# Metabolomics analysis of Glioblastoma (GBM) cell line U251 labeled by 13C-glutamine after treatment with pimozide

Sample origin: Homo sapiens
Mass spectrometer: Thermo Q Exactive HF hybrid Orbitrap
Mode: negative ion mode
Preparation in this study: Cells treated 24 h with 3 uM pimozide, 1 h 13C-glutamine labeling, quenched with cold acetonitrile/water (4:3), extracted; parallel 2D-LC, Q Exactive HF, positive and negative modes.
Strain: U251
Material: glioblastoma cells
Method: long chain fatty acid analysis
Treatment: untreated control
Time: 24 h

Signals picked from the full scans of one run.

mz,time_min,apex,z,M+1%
367.191,12.03,1.3e5,1,17
661.506,12.03,6.6e4,-,-
352.136,12.03,6.5e4,-,-
317.213,12.03,6.4e4,-,-
378.158,12.03,1.7e5,-,-
375.183,12.03,2.9e5,1,20
609.350,12.03,1.9e5,1,34
345.207,12.03,1.4e5,1,26
444.406,12.03,1.3e5,-,-
431.394,12.03,1.1e5,-,-
301.208,12.03,8.6e4,-,-
417.378,12.04,1.1e5,-,-
433.099,12.04,6.8e4,-,-
442.256,12.04,2.5e5,-,-
556.304,12.04,1.7e5,-,-
443.254,12.04,6.8e4,-,-
430.391,12.05,3.6e5,-,-
416.375,12.05,3.6e5,-,-
373.164,12.05,6.7e4,-,-
321.243,12.05,1.3e5,1,17
443.170,12.05,8.0e4,-,-
664.383,12.06,7.0e4,-,-
523.350,12.06,6.4e4,-,-
551.031,12.06,6.4e4,-,-
631.496,12.06,6.4e4,-,-
283.228,12.06,1.3e5,-,-
375.295,12.06,7.7e4,-,-
701.026,12.07,6.3e4,-,-
354.248,12.07,1.4e5,-,-
624.325,12.07,1.4e5,-,-
367.265,12.07,1.4e5,-,-
379.298,12.07,1.3e5,-,-
331.286,12.07,6.7e4,-,-
374.292,12.07,3.5e5,-,-
386.292,12.07,6.4e4,-,-
666.399,12.08,2.2e5,-,-
519.369,12.08,6.4e4,-,-
630.379,12.08,6.4e4,-,-
369.261,12.08,6.1e4,-,-
624.390,12.08,7.1e4,1,43
505.353,12.08,7.0e4,-,-
435.147,12.08,6.2e4,-,-
616.365,12.08,1.1e5,1,51
576.331,12.09,6.4e4,-,-
324.193,12.09,3.0e5,-,-
664.380,12.09,8.2e4,-,-
367.246,12.10,6.8e4,-,-
381.263,12.11,6.4e4,-,-
384.277,12.11,2.0e5,-,-
680.416,12.11,1.2e5,1,38
368.282,12.11,6.6e4,-,-
734.463,12.11,8.1e4,1,50
597.387,12.12,1.3e5,1,36
754.455,12.12,1.8e5,1,43
768.472,12.12,1.2e5,-,-
622.374,12.12,6.9e4,-,-
679.404,12.12,6.3e4,-,-
548.298,12.12,4.1e5,1,27
562.314,12.12,2.7e5,1,21
706.432,12.12,1.6e5,-,-
774.498,12.12,1.5e5,1,52
611.403,12.12,1.4e5,1,34
589.338,12.12,1.1e5,1,40
580.236,12.12,1.7e5,1,37
720.448,12.12,7.1e4,-,-
243.197,12.13,8.7e4,-,-
399.360,12.13,7.5e4,-,-
431.394,12.13,6.6e4,-,-
281.213,12.14,8.7e4,-,-
678.400,12.14,1.5e5,-,-
276.161,12.15,1.9e5,1,19
354.302,12.15,9.7e4,-,-
321.244,12.15,7.1e4,-,-
732.411,12.15,7.5e4,-,-
414.268,12.15,8.8e4,-,-
365.236,12.15,7.0e4,-,-
746.425,12.15,6.6e4,-,-
506.362,12.16,8.5e4,-,-
226.190,12.16,2.1e5,-,-
649.328,12.16,1.7e5,-,-
323.145,12.16,1.2e5,-,-
227.192,12.16,8.6e4,-,-
453.297,12.17,1.7e5,1,36
703.539,12.17,7.0e4,-,-
771.533,12.17,1.5e5,1,45
377.201,12.17,9.7e4,-,-
323.259,12.17,1.6e5,-,-
273.186,12.17,1.3e5,-,-
595.280,12.18,2.6e5,-,-
541.341,12.18,1.7e5,1,24
526.357,12.18,1.3e5,-,-
571.372,12.18,7.0e4,-,-
577.275,12.18,6.7e4,-,-
591.337,12.18,2.9e5,-,-
428.284,12.18,9.1e4,1,42
605.352,12.18,4.1e5,1,36
567.376,12.18,3.5e5,-,-
565.363,12.18,2.8e5,1,34
650.368,12.18,2.0e5,-,-
640.294,12.18,1.5e5,1,43
636.349,12.18,1.3e5,1,55
445.296,12.18,6.8e4,-,-
690.436,12.18,6.6e4,-,-
619.373,12.19,2.5e5,1,35
596.282,12.19,1.1e5,-,-
592.340,12.19,9.4e4,-,-
327.254,12.19,4.1e5,1,22
599.320,12.19,9.1e4,-,-
508.342,12.19,8.7e4,-,-
651.372,12.19,6.8e4,-,-
558.334,12.19,6.3e4,-,-
727.538,12.20,8.0e4,1,50
371.292,12.20,9.0e4,-,-
239.202,12.21,6.3e4,-,-
577.360,12.22,4.3e5,1,32
618.380,12.22,3.6e5,-,-
632.396,12.22,2.0e5,1,40
264.161,12.22,1.1e5,-,-
381.247,12.23,2.9e5,1,26
554.287,12.23,1.9e5,1,33
707.436,12.23,7.0e4,-,-
557.290,12.23,7.0e4,-,-
692.417,12.23,3.4e5,1,39
642.380,12.23,1.9e5,-,-
676.424,12.23,1.4e5,1,40
643.382,12.24,7.2e4,-,-
656.395,12.24,1.2e5,-,-
625.328,12.25,1.1e5,-,-
575.285,12.25,1.1e5,1,32
561.270,12.25,1.3e5,1,38
506.363,12.25,9.0e4,-,-
506.325,12.25,2.1e5,1,30
414.268,12.25,8.3e4,-,-
450.359,12.26,1.0e5,1,30
464.375,12.26,1.0e5,1,32
545.276,12.26,1.3e5,-,-
420.305,12.26,7.5e4,-,-
319.228,12.26,1.5e5,1,25
559.292,12.26,1.0e5,1,49
526.306,12.26,1.0e5,-,-
437.025,12.26,6.4e4,-,-
388.156,12.26,6.4e4,-,-
449.313,12.27,8.7e4,-,-
411.312,12.27,6.8e4,-,-
476.315,12.27,6.6e4,-,-
419.302,12.27,2.9e5,-,-
658.421,12.27,7.4e4,1,44
405.286,12.27,3.9e5,1,22
546.281,12.27,1.5e5,-,-
463.329,12.27,6.7e4,-,-
342.115,12.27,7.6e4,-,-
340.204,12.28,4.0e5,-,-
341.198,12.28,7.3e4,-,-
406.263,12.28,1.4e5,-,-
385.308,12.28,8.0e4,-,-
533.289,12.29,3.4e5,1,30
365.233,12.29,7.5e4,-,-
370.146,12.29,7.1e4,-,-
548.299,12.29,2.2e5,1,30
651.446,12.29,1.2e5,-,-
337.184,12.29,8.7e4,-,-
392.281,12.29,7.3e4,-,-
650.443,12.30,3.3e5,-,-
595.381,12.30,7.2e4,-,-
529.305,12.31,4.1e5,1,28
430.297,12.31,1.1e5,-,-
416.281,12.31,1.8e5,1,36
376.253,12.31,8.1e4,-,-
594.379,12.31,2.2e5,-,-
666.401,12.31,1.7e5,-,-
648.388,12.31,1.2e5,-,-
303.200,12.31,7.5e4,-,-
249.079,12.31,6.8e4,-,-
497.168,12.32,3.5e5,1,28
608.394,12.32,1.3e5,-,-
556.269,12.32,8.8e4,-,-
667.404,12.32,7.1e4,-,-
283.228,12.32,1.1e5,-,-
548.431,12.32,9.1e4,-,-
255.590,12.33,7.7e4,-,-
431.292,12.33,3.7e5,1,27
353.233,12.33,6.8e4,-,-
465.102,12.33,8.1e4,-,-
511.183,12.34,1.3e5,-,-
674.362,12.34,8.7e4,-,-
637.328,12.34,7.0e4,-,-
407.188,12.34,4.1e5,1,27
438.269,12.34,1.4e5,1,31
426.112,12.34,9.5e4,-,-
611.441,12.34,6.6e4,-,-
425.110,12.35,3.0e5,-,-
410.162,12.35,1.1e5,-,-
475.176,12.35,1.0e5,-,-
339.218,12.35,7.4e4,-,-
412.253,12.35,6.4e4,-,-
673.360,12.35,1.9e5,-,-
638.405,12.35,7.5e4,-,-
521.333,12.36,3.4e5,1,31
394.176,12.36,1.6e5,-,-
535.349,12.36,3.1e5,1,30
333.221,12.36,1.0e5,-,-
564.428,12.36,7.7e4,-,-
758.424,12.36,7.4e4,-,-
271.192,12.37,2.7e5,1,17
370.145,12.37,6.3e4,-,-
347.260,12.38,7.8e4,-,-
756.469,12.38,6.5e4,-,-
433.246,12.38,1.2e5,-,-
342.247,12.39,6.4e4,-,-
598.313,12.39,1.8e5,-,-
573.333,12.39,1.2e5,1,33
341.213,12.39,7.6e4,-,-
667.309,12.39,1.2e5,1,32
612.329,12.39,1.5e5,1,32
630.251,12.39,8.0e4,1,49
705.484,12.40,7.3e4,-,-
432.243,12.40,4.2e5,-,-
521.277,12.40,1.6e5,-,-
506.289,12.40,1.1e5,1,34
681.327,12.40,1.2e5,-,-
251.202,12.40,6.7e4,-,-
321.244,12.40,1.1e5,-,-
699.247,12.40,7.7e4,-,-
505.390,12.41,8.7e4,1,42
388.279,12.41,9.8e4,-,-
455.014,12.41,6.4e4,-,-
519.405,12.41,7.3e4,1,28
402.322,12.41,1.2e5,1,25
421.297,12.41,6.6e4,-,-
388.308,12.42,1.8e5,-,-
602.329,12.42,7.4e4,-,-
438.269,12.42,1.3e5,-,-
373.260,12.43,4.3e5,1,25
387.276,12.43,4.1e5,-,-
678.397,12.43,8.3e4,-,-
475.261,12.43,7.3e4,-,-
323.260,12.43,1.2e5,-,-
264.161,12.43,7.2e4,-,-
700.383,12.45,7.3e4,1,51
593.339,12.45,1.4e5,-,-
535.349,12.46,1.6e5,1,35
466.330,12.46,2.1e5,1,34
521.334,12.46,2.1e5,-,-
397.260,12.46,1.2e5,-,-
554.127,12.46,6.2e4,-,-
629.332,12.47,9.0e4,1,36
449.136,12.47,6.1e4,-,-
411.276,12.47,1.0e5,-,-
611.322,12.47,1.9e5,-,-
349.206,12.48,1.3e5,-,-
480.310,12.48,8.8e4,1,36
617.360,12.48,7.1e4,-,-
464.314,12.49,1.4e5,-,-
323.145,12.49,6.1e4,-,-
315.255,12.49,1.9e5,1,21
483.308,12.50,1.3e5,1,33
387.098,12.50,9.8e4,-,-
648.391,12.50,1.2e5,1,37
458.327,12.50,1.0e5,1,33
433.103,12.50,9.1e4,-,-
475.343,12.50,4.4e5,1,32
497.323,12.50,9.8e4,1,36
311.202,12.50,9.1e4,-,-
398.328,12.51,1.3e5,1,27
594.338,12.51,1.0e5,-,-
626.315,12.51,9.5e4,1,47
544.352,12.51,6.7e4,-,-
650.405,12.51,1.0e5,-,-
494.361,12.51,8.4e4,1,37
412.344,12.52,7.3e4,-,-
622.372,12.52,1.6e5,1,30
551.384,12.52,1.5e5,1,29
636.388,12.52,2.0e5,1,32
356.281,12.53,1.5e5,1,24
491.323,12.53,7.8e4,-,-
211.134,12.53,6.3e4,-,-
512.297,12.53,7.4e4,-,-
358.239,12.54,4.2e5,-,-
367.286,12.54,2.9e5,-,-
680.417,12.54,2.3e5,1,39
557.290,12.54,2.3e5,1,38
345.244,12.54,2.3e5,1,23
577.277,12.54,1.5e5,1,30
508.377,12.54,1.1e5,-,-
758.426,12.54,9.4e4,-,-
609.216,12.54,8.4e4,1,37
591.293,12.54,1.3e5,-,-
427.307,12.55,9.1e4,-,-
359.243,12.55,1.1e5,-,-
413.291,12.56,9.7e4,-,-
370.145,12.56,1.4e5,1,26
448.336,12.56,1.5e5,1,18
275.202,12.57,1.0e5,-,-
676.377,12.57,8.0e4,-,-
434.321,12.57,1.6e5,-,-
591.378,12.57,6.1e4,-,-
323.145,12.57,1.5e5,1,24
648.295,12.58,9.6e4,-,-
187.098,12.58,7.8e4,-,-
612.327,12.58,6.9e4,-,-
417.323,12.59,2.9e5,1,26
650.444,12.59,1.5e5,-,-
403.307,12.59,3.5e5,1,26
459.231,12.60,9.2e4,1,36
651.447,12.60,6.6e4,-,-
546.319,12.60,2.1e5,1,29
532.302,12.61,3.6e5,-,-
695.344,12.61,2.2e5,1,36
564.241,12.61,1.5e5,1,40
456.242,12.61,1.4e5,1,31
363.231,12.61,1.3e5,-,-
370.261,12.61,1.3e5,-,-
467.325,12.61,6.5e4,-,-
389.283,12.62,2.1e5,-,-
375.267,12.62,2.1e5,1,24
391.289,12.62,6.7e4,-,-
313.239,12.64,8.2e4,-,-
492.346,12.64,6.4e4,1,33
476.279,12.64,7.7e4,-,-
624.300,12.64,6.5e4,-,-
356.281,12.65,1.7e5,-,-
479.278,12.65,1.3e5,1,26
620.356,12.65,1.2e5,1,34
634.373,12.65,1.7e5,-,-
225.186,12.65,1.4e5,1,13
574.316,12.65,1.3e5,1,35
429.287,12.65,7.0e4,-,-
542.337,12.65,7.0e4,-,-
372.161,12.66,1.4e5,1,27
369.284,12.66,1.9e5,1,18
559.305,12.66,1.4e5,1,33
539.335,12.67,9.0e4,1,36
621.300,12.67,6.5e4,-,-
503.360,12.67,6.4e4,-,-
415.324,12.67,2.0e5,1,35
410.292,12.67,1.8e5,-,-
624.226,12.67,1.2e5,-,-
275.202,12.67,1.1e5,-,-
546.365,12.67,1.1e5,-,-
497.286,12.67,7.7e4,-,-
369.217,12.67,8.2e4,-,-
566.289,12.68,7.8e4,-,-
417.323,12.68,1.7e5,-,-
628.283,12.68,7.1e4,-,-
403.307,12.69,2.1e5,1,24
445.317,12.69,1.5e5,-,-
431.301,12.69,2.0e5,1,29
506.326,12.69,1.8e5,1,26
434.321,12.69,8.7e4,-,-
361.260,12.69,8.2e4,-,-
614.269,12.69,7.6e4,-,-
375.276,12.69,9.1e4,-,-
405.322,12.70,6.7e4,-,-
635.379,12.70,6.5e4,1,44
391.308,12.70,7.8e4,-,-
495.272,12.70,1.2e5,-,-
321.244,12.70,1.6e5,1,21
407.263,12.70,1.3e5,-,-
647.322,12.70,1.2e5,1,32
448.336,12.70,6.8e4,-,-
415.272,12.70,6.6e4,-,-
283.228,12.71,1.4e5,1,23
554.291,12.71,1.0e5,-,-
579.391,12.71,1.8e5,1,36
666.436,12.71,9.5e4,1,41
498.171,12.71,6.5e4,-,-
374.264,12.72,1.3e5,-,-
542.289,12.72,1.8e5,1,26
464.279,12.72,3.2e5,1,26
652.422,12.72,1.6e5,1,38
629.334,12.72,8.3e4,-,-
718.432,12.72,7.2e4,-,-
303.200,12.73,8.1e4,-,-
535.304,12.73,2.8e5,1,37
389.181,12.74,6.8e4,-,-
628.421,12.75,4.4e5,1,37
699.248,12.75,3.9e5,1,41
642.437,12.75,2.8e5,1,35
594.378,12.75,1.6e5,1,34
478.294,12.75,8.4e4,-,-
608.396,12.75,8.3e4,1,40
235.002,12.75,6.4e4,-,-
537.365,12.75,7.1e4,-,-
211.134,12.76,1.1e5,-,-
376.253,12.76,7.3e4,-,-
538.315,12.76,1.3e5,-,-
520.304,12.76,1.0e5,-,-
615.318,12.77,6.8e4,-,-
550.315,12.77,6.3e4,-,-
530.289,12.77,6.2e4,-,-
682.329,12.77,2.0e5,1,25
603.334,12.77,1.1e5,-,-
597.306,12.78,1.8e5,-,-
436.253,12.78,1.4e5,-,-
407.263,12.78,1.2e5,-,-
295.228,12.78,2.7e5,1,20
562.353,12.78,8.0e4,-,-
690.438,12.79,1.2e5,-,-
448.336,12.79,1.1e5,-,-
447.333,12.79,4.2e5,-,-
